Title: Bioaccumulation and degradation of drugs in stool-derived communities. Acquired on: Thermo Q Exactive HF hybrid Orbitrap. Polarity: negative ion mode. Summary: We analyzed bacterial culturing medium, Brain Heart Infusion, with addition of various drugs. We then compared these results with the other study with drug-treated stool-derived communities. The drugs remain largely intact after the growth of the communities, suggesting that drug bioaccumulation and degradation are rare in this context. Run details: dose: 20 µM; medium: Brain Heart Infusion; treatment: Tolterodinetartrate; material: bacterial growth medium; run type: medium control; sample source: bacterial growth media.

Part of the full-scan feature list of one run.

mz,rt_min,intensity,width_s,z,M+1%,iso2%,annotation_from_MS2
161.842,2.21,2.4e6,5,-,-,-,
160.007,2.21,2.1e6,2,-,-,-,
96.969,2.21,1.6e6,2,-,-,-,
188.015,2.21,1.5e6,2,-,-,-,
229.156,2.21,5.6e7,4,1,12,1,C11H21N2O3-
265.133,2.21,1.8e7,3,1,12,29,C11H22ClN2O3-
298.141,2.21,1.2e7,3,1,14,2,
263.140,2.21,8.1e6,2,1,18,-,
378.144,2.21,3.2e6,2,-,-,-,C15H25ClN3O6-
299.117,2.21,2.7e6,2,1,14,30,C14H20N2O3 [M+Cl]-
208.934,2.21,1.6e6,4,-,-,-,
528.283,2.22,1.1e7,3,1,30,6,
335.092,2.23,1.9e6,2,1,14,31,
277.083,2.23,5.0e6,4,1,14,-,C13H13N2O5-
80.974,2.23,3.0e6,3,-,-,-,
313.060,2.23,2.7e6,4,1,14,35,
210.088,2.23,1.9e6,3,1,9,-,C9H12N3O3-
190.072,2.24,6.3e6,3,1,7,-,C7H12NO5-
293.151,2.24,2.4e6,3,1,15,-,
391.209,2.25,4.0e6,4,1,19,-,
215.033,2.25,2.2e6,5,1,7,25,
236.044,2.25,1.8e6,2,-,-,-,
160.841,2.26,1.0e8,2,-,-,-,
162.838,2.26,9.7e7,5,1,2,32,
288.123,2.26,9.8e6,2,1,12,33,
324.100,2.26,7.2e6,2,1,12,71,
261.128,2.26,7.2e6,2,1,11,4,C11H21N2O3S-
158.846,2.26,6.3e6,5,-,-,-,
185.056,2.26,4.4e6,2,1,9,-,C7H9N2O4-
128.035,2.26,4.2e6,4,1,6,-,
166.832,2.26,3.3e6,5,-,-,-,
112.985,2.26,3.2e6,3,-,-,-,
297.105,2.26,2.1e6,2,-,-,-,
108.901,2.26,1.7e6,2,-,-,-,
427.185,2.26,1.6e6,4,-,-,-,
243.065,2.26,7.1e6,2,1,9,35,C9H12ClN4O2-
227.049,2.26,5.3e6,2,1,11,-,C9H11N2O3S-
257.819,2.26,5.3e6,1,-,-,-,
255.822,2.26,5.1e6,1,-,-,-,
378.144,2.26,4.9e6,2,1,16,27,C15H25ClN3O6-
